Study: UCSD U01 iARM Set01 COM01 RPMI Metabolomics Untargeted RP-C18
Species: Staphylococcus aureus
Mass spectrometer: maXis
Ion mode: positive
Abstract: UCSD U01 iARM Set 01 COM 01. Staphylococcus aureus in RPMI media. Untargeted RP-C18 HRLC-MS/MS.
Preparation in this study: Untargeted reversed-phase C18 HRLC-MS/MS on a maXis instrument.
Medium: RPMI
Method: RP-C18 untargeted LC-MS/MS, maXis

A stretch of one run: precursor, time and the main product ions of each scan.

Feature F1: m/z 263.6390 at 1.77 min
peak_mz	rel. int.
84.0503	16
84.0871	5
86.1023	15
102.0610	5
110.0765	100
111.0800	10
120.0858	6
130.0881	7
147.1185	8
156.0790	6
157.1385	10
195.0817	5
227.1188	12
244.1693	5

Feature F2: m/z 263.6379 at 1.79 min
peak_mz	rel. int.
70.0710	8
84.0503	25
86.1022	15
93.0495	6
110.0767	100
111.0757	6
120.0863	9
122.0752	5
143.1228	9
144.0870	5
147.1181	13
209.1058	9
227.1175	17
244.1695	15

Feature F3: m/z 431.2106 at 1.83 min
peak_mz	rel. int.
86.1030	4
146.0647	25
147.0792	4
157.1028	4
159.0970	3
183.1175	4
185.0945	3
188.0743	100
189.0774	13
205.1017	28
206.1023	4
244.1324	10
245.1344	3
332.1444	9

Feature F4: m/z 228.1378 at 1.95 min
peak_mz	rel. int.
70.0715	9
84.0508	14
85.0454	15
86.1020	12
96.0859	9
113.0387	12
113.1128	66
124.0799	5
125.0755	8
141.1068	100
142.1104	8
169.1023	10
181.1001	13
211.1108	18

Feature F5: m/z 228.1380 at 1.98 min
peak_mz	rel. int.
84.0510	12
84.0873	3
85.0457	27
86.1011	8
96.0870	6
113.0398	12
113.1123	54
116.0729	3
125.0766	7
141.1075	100
142.1112	5
169.1014	11
181.1009	10
211.1120	15

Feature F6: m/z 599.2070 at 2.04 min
peak_mz	rel. int.
129.1078	10
199.0749	11
201.1267	84
202.1284	12
216.1029	15
228.0993	43
229.1215	27
256.0963	25
273.1237	100
274.1260	14
355.1652	12
484.2077	28
501.2288	20
536.2696	16

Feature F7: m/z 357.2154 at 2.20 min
peak_mz	rel. int.
70.0716	21
84.0519	16
84.0844	15
86.1019	23
129.1073	100
141.1066	8
148.0667	8
181.0669	7
181.1027	21
211.1099	8
223.1100	8
240.1398	19
244.1358	8
258.1484	9

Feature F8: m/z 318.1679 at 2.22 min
peak_mz	rel. int.
84.0500	21
86.1023	35
102.0605	27
104.0587	8
116.0766	8
129.1068	14
130.0703	33
132.0852	36
143.1213	21
144.0856	41
159.0967	100
160.1011	8
170.0636	16
201.1287	10

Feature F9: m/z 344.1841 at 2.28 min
peak_mz	rel. int.
70.0719	68
72.0878	13
84.0495	10
102.0593	18
118.0915	23
156.1071	11
183.1175	73
199.1122	100
200.1118	8
201.1268	31
227.1069	45
229.1212	61
247.1340	13
344.1808	17

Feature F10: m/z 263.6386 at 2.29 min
peak_mz	rel. int.
84.0512	29
84.0866	5
86.1020	14
93.0493	6
102.0603	8
110.0763	100
111.0773	7
120.0852	6
143.1216	8
146.0643	5
166.0648	5
209.1078	5
227.1172	16
244.1688	7

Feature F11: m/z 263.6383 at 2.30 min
peak_mz	rel. int.
70.0707	4
84.0496	21
84.0868	5
86.1023	21
93.0528	4
102.0598	7
110.0769	100
111.0813	5
143.1216	8
157.1384	4
166.0672	5
181.1115	4
227.1173	19
244.1660	4

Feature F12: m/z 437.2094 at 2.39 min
peak_mz	rel. int.
84.0516	15
86.1026	26
102.0608	17
110.0769	60
136.0807	49
148.0636	15
156.0806	46
157.1384	13
188.0744	23
203.1067	100
235.1225	27
253.1322	22
322.1927	22
437.2147	14

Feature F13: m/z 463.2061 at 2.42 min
peak_mz	rel. int.
84.0505	10
86.1021	37
102.0605	28
130.0549	13
172.0652	9
182.0484	16
188.0762	10
199.0758	12
201.1264	7
217.0861	100
218.0896	7
219.1373	24
245.0808	69
246.0858	8

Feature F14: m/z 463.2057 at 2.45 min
peak_mz	rel. int.
84.0501	11
86.1024	38
102.0608	34
130.0549	17
182.0502	12
197.1330	8
199.0748	15
201.1282	8
215.1443	9
217.0858	100
218.0887	12
219.1385	25
245.0804	84
246.0834	10

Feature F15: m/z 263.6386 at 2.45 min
peak_mz	rel. int.
70.0720	5
83.0668	5
84.0504	31
84.0872	4
86.1028	17
93.0503	5
110.0766	100
111.0792	6
143.1225	9
147.1172	4
181.1129	4
209.1070	5
227.1181	16
244.1706	7

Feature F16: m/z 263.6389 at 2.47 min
peak_mz	rel. int.
70.0719	5
83.0665	4
84.0503	26
84.0873	4
86.1026	16
93.0506	5
110.0767	100
111.0792	5
143.1226	9
147.1181	4
156.0818	4
209.1079	7
227.1183	18
244.1707	6

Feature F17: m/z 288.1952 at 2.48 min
peak_mz	rel. int.
70.0725	13
72.0875	15
84.0506	9
84.0869	17
86.1024	100
110.0761	11
116.0763	38
118.0916	26
120.0864	10
129.1077	46
143.1229	31
156.0705	10
174.0807	13
175.1130	17

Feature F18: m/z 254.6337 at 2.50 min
peak_mz	rel. int.
70.0716	7
83.0662	6
84.0507	24
84.0877	15
86.1030	12
110.0773	100
111.0801	15
120.0866	12
125.0749	6
129.1066	7
166.0672	7
167.1230	12
195.1182	20
227.1192	8

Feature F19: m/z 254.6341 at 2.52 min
peak_mz	rel. int.
84.0507	22
84.0879	14
98.0661	5
110.0766	100
111.0792	7
112.0921	5
120.0860	19
125.0765	9
143.1239	6
156.0823	7
167.1222	11
195.1178	32
196.1208	5
227.1179	7

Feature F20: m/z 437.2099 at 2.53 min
peak_mz	rel. int.
70.0723	15
86.1027	11
110.0773	17
129.1080	11
136.0812	73
137.0835	6
156.0821	29
157.1387	13
188.0761	5
189.0785	4
203.1074	100
204.1099	10
207.1175	20
216.1383	5

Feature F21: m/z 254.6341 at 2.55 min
peak_mz	rel. int.
83.0662	4
84.0507	20
84.0881	5
86.1027	10
93.0517	7
110.0771	100
111.0794	6
120.0864	9
143.1226	5
148.1178	4
156.0829	5
195.1170	7
209.1083	6
227.1198	14

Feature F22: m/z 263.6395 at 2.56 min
peak_mz	rel. int.
83.0669	4
84.0509	24
86.1029	11
93.0507	4
102.0609	3
110.0771	100
111.0798	6
138.0718	2
143.1236	7
156.0823	4
166.0664	4
181.1136	3
209.1085	5
227.1188	18

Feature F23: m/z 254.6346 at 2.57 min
peak_mz	rel. int.
83.0672	5
84.0508	23
86.1026	11
93.0511	4
95.0667	3
110.0771	100
111.0797	6
120.0867	4
143.1233	6
148.1180	3
156.0826	3
166.0680	3
195.1180	4
227.1182	11

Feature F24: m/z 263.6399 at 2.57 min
peak_mz	rel. int.
83.0669	4
84.0510	24
86.1030	11
93.0510	4
102.0611	3
110.0772	100
111.0798	5
143.1234	8
156.0824	3
166.0669	4
181.1138	3
209.1086	5
227.1189	17
245.1450	2

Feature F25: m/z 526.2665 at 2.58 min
peak_mz	rel. int.
86.1031	13
110.0771	92
111.0797	7
156.0824	8
187.0764	11
209.1082	14
227.1188	100
228.1218	14
341.2217	9
391.2137	9
409.2244	10
437.2190	14
508.2564	17
526.2665	40

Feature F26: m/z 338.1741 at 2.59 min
peak_mz	rel. int.
70.0723	60
84.0508	87
86.1027	41
102.0607	48
110.0768	52
112.0932	43
127.0921	44
129.1086	38
130.0559	75
240.1749	38
241.1343	83
244.1694	45
258.1609	76
286.1562	100

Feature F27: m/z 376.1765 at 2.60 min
peak_mz	rel. int.
84.0513	53
86.1032	60
102.0613	52
132.1079	59
139.0562	21
141.1084	17
155.0875	20
181.0662	100
199.0769	70
201.1289	59
212.0968	20
217.0873	48
227.0721	22
247.1342	38

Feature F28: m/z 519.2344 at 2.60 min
peak_mz	rel. int.
84.0511	14
86.1032	16
102.0612	25
130.0557	15
148.0663	24
197.1340	42
215.1445	100
216.1474	14
225.1288	15
241.0871	37
243.1393	28
259.0978	71
260.1010	10
277.1083	14

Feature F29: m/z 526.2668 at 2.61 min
peak_mz	rel. int.
86.1025	11
110.0770	90
129.1085	12
156.0830	11
187.0769	12
209.1084	15
227.1193	100
228.1220	14
244.1346	26
244.1698	32
341.2237	52
437.2165	14
508.2569	15
526.2662	34

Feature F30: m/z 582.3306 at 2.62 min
peak_mz	rel. int.
84.0876	8
129.0728	5
129.1083	100
130.1113	8
212.1087	4
215.1449	48
216.1480	6
240.1042	6
240.1399	20
343.2397	9
351.1721	10
368.1987	8
465.2513	8
582.3311	64

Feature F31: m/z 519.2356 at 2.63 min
peak_mz	rel. int.
84.0511	14
86.1030	17
102.0613	25
130.0561	16
148.0667	24
197.1344	43
215.1449	100
216.1479	15
225.1290	14
241.0876	37
243.1399	28
259.0982	69
260.1010	10
277.1093	14

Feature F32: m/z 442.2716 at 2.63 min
peak_mz	rel. int.
70.0725	22
86.1032	15
130.0560	13
133.0669	11
147.0825	45
169.1392	4
173.1344	24
185.1708	13
213.0928	20
227.1083	13
230.1193	100
231.1222	13
244.1349	93
245.1377	11

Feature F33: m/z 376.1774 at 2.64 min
peak_mz	rel. int.
84.0514	46
86.1032	54
102.0614	60
110.0775	28
129.1087	29
132.1082	39
136.0818	47
172.0674	21
181.0667	67
183.1189	18
197.1346	20
199.0778	38
201.1296	19
217.0880	100

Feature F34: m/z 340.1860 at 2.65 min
peak_mz	rel. int.
70.0726	21
110.0777	100
130.0561	17
147.0826	18
155.0989	55
221.1093	10
227.1083	11
244.1353	14
248.1200	9
249.1042	27
266.1311	50
288.1153	29
305.1418	31
323.1525	40

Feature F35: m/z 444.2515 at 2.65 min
peak_mz	rel. int.
70.0727	13
86.1033	8
130.0562	14
147.0827	51
148.0855	3
169.1397	4
173.1346	27
174.1375	3
185.1711	3
213.0930	5
227.1090	13
230.1197	22
244.1353	100
245.1383	15

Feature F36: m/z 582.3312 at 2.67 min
peak_mz	rel. int.
84.0876	10
129.1085	100
130.1116	8
215.1450	46
216.1481	6
226.1253	7
227.1088	8
240.1401	19
343.2401	11
344.1877	14
351.1727	9
368.1994	7
465.2523	7
582.3318	53

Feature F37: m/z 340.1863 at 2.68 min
peak_mz	rel. int.
70.0725	24
84.0517	10
86.1037	10
110.0777	100
130.0563	18
147.0825	18
155.0991	47
227.1089	11
244.1355	13
249.1048	21
266.1305	39
288.1157	26
305.1418	24
323.1527	32

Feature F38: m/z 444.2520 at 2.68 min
peak_mz	rel. int.
70.0728	19
86.1033	10
116.0773	11
130.0562	16
147.0828	54
169.1400	41
173.1347	30
197.1349	19
201.1297	7
227.1090	33
230.1199	14
244.1354	100
245.1376	15
326.1768	7

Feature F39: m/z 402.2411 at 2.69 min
peak_mz	rel. int.
72.0883	24
84.0879	6
86.1034	49
110.0778	9
129.1085	56
133.0672	100
134.0702	6
143.1243	25
157.1032	23
171.1191	48
215.1085	8
232.1353	13
270.1870	5
289.1573	5

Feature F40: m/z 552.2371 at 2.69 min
peak_mz	rel. int.
70.0725	8
110.0775	4
136.0821	79
137.0850	8
159.0829	11
185.0979	2
187.0774	8
203.1090	100
204.1123	11
227.1194	3
233.1344	2
244.1357	7
245.1188	10
366.1724	5

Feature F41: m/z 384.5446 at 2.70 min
peak_mz	rel. int.
70.0729	33
84.0516	17
101.0778	19
110.0780	100
155.0995	48
207.1309	17
217.1254	18
235.1254	25
237.1322	16
249.1050	19
259.1424	30
266.1313	60
314.6584	39
363.1852	27

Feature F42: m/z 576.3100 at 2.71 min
peak_mz	rel. int.
110.0780	20
155.0993	18
217.1252	75
235.1255	28
259.1424	12
266.1314	39
314.1780	100
314.6584	40
315.1732	20
363.1846	39
419.7274	13
428.2218	13
500.2437	15
573.3224	13

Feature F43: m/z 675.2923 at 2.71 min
peak_mz	rel. int.
70.0730	6
157.1039	9
185.0985	18
217.0884	7
227.0726	6
233.1348	5
235.0981	21
244.1358	51
245.0835	24
322.1216	8
332.1522	100
333.1549	18
435.2062	7
504.2531	9

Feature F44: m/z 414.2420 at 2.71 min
peak_mz	rel. int.
70.0726	26
86.1037	17
116.0769	15
130.0563	22
143.1248	21
147.0829	69
183.1556	18
211.1507	9
213.1299	50
214.1330	14
227.1096	14
244.1356	100
245.1390	15
316.1940	8

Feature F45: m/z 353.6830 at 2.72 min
peak_mz	rel. int.
84.0875	42
86.1036	40
104.0598	35
110.0779	28
127.0930	100
129.1089	60
130.0924	46
147.1195	66
175.0962	34
199.0771	18
201.1299	27
233.1020	26
245.0842	21
260.2027	29

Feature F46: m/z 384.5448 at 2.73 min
peak_mz	rel. int.
70.0729	46
84.0519	24
110.0780	100
155.0994	49
167.0883	22
183.1562	22
207.1559	35
235.1254	24
244.1728	40
249.1051	21
259.1426	31
266.1320	60
314.6592	37
363.1859	26

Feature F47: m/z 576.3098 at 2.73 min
peak_mz	rel. int.
70.0729	15
110.0780	20
155.0994	19
217.1261	75
227.1095	15
235.1255	29
244.0996	24
266.1317	39
314.1783	100
314.6587	37
315.1732	19
331.1685	21
363.1848	37
428.2221	34

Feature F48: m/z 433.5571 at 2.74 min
peak_mz	rel. int.
70.0729	72
86.1034	35
110.0779	100
129.1087	35
169.1407	48
217.1249	64
221.1093	59
229.1609	47
233.1381	43
285.1092	62
310.1497	56
332.6609	35
388.1770	72
413.1679	50

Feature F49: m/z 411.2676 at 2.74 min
peak_mz	rel. int.
70.0729	11
72.0883	5
116.0772	16
129.1084	2
171.1558	12
183.1559	3
199.1505	3
213.1301	100
214.1333	13

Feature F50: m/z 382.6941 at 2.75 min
peak_mz	rel. int.
70.0730	26
84.0516	16
102.0620	16
129.1091	19
130.0931	18
147.1196	37
167.0885	49
178.0567	23
185.0990	18
195.0833	41
196.0674	36
217.1403	36
244.1728	100
264.1415	18

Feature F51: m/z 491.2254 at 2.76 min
peak_mz	rel. int.
70.0729	9
101.0301	6
154.0569	6
164.0411	5
171.0832	25
182.0516	66
183.0551	8
183.1562	8
199.0781	6
229.1617	100
230.1649	16
246.0503	9
263.0767	13
427.2269	6

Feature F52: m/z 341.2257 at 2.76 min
peak_mz	rel. int.
70.0735	44
84.0872	24
86.1034	30
110.0783	80
120.0874	30
129.1087	66
130.0933	30
136.0831	33
147.1192	51
155.0987	19
235.0878	15
244.1729	100
266.1318	20
341.2261	20

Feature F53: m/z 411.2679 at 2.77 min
peak_mz	rel. int.
70.0729	14
72.0883	5
86.1035	2
110.0778	4
116.0772	20
129.1094	4
171.1561	13
183.1565	3
199.1514	2
213.1303	100
214.1333	13
244.1379	2

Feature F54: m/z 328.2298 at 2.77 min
peak_mz	rel. int.
70.0733	23
72.0884	29
84.0879	8
86.1036	100
87.1069	6
110.0787	7
116.0774	99
129.1087	15
183.1569	11
185.1717	90
186.1755	7
213.1663	7
229.1611	14
244.1736	9

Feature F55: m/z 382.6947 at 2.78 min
peak_mz	rel. int.
70.0730	29
102.0619	17
120.0879	17
129.1094	21
130.0933	19
147.1200	41
167.0888	52
178.0570	22
185.0994	19
195.0836	43
196.0680	37
217.1410	38
244.1732	100
264.1419	19

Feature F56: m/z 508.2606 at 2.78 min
peak_mz	rel. int.
86.1038	9
110.0783	100
111.0807	7
156.0838	5
166.0683	5
209.1107	10
227.1212	62
228.1238	9
391.2174	36
392.2203	10
419.2125	22
420.2154	6
437.2221	6
508.2610	66

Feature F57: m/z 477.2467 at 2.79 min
peak_mz	rel. int.
70.0729	10
124.0463	7
129.1094	4
150.0620	35
151.0696	43
157.1044	39
167.0891	5
168.0725	23
183.1563	4
185.0987	7
214.0604	28
229.1621	100
230.1650	14
249.0979	18

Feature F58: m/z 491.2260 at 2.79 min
peak_mz	rel. int.
70.0730	13
120.0875	8
154.0570	7
171.0835	28
182.0519	60
183.0551	6
183.1564	10
199.0784	7
229.1621	100
230.1649	16
244.1371	11
246.0506	8
263.0766	14
427.2277	7

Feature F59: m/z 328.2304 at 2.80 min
peak_mz	rel. int.
70.0731	15
72.0886	29
84.0878	3
86.1039	100
87.1068	4
110.0782	3
116.0776	96
117.0804	4
129.1098	4
183.1563	4
185.1720	87
186.1749	7
213.1678	7
229.1615	12

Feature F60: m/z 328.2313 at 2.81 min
peak_mz	rel. int.
70.0730	18
72.0888	30
84.0886	3
86.1040	100
87.1075	5
110.0783	4
116.0778	97
117.0815	4
129.1093	6
183.1574	10
185.1724	81
186.1754	6
213.1674	6
229.1620	16
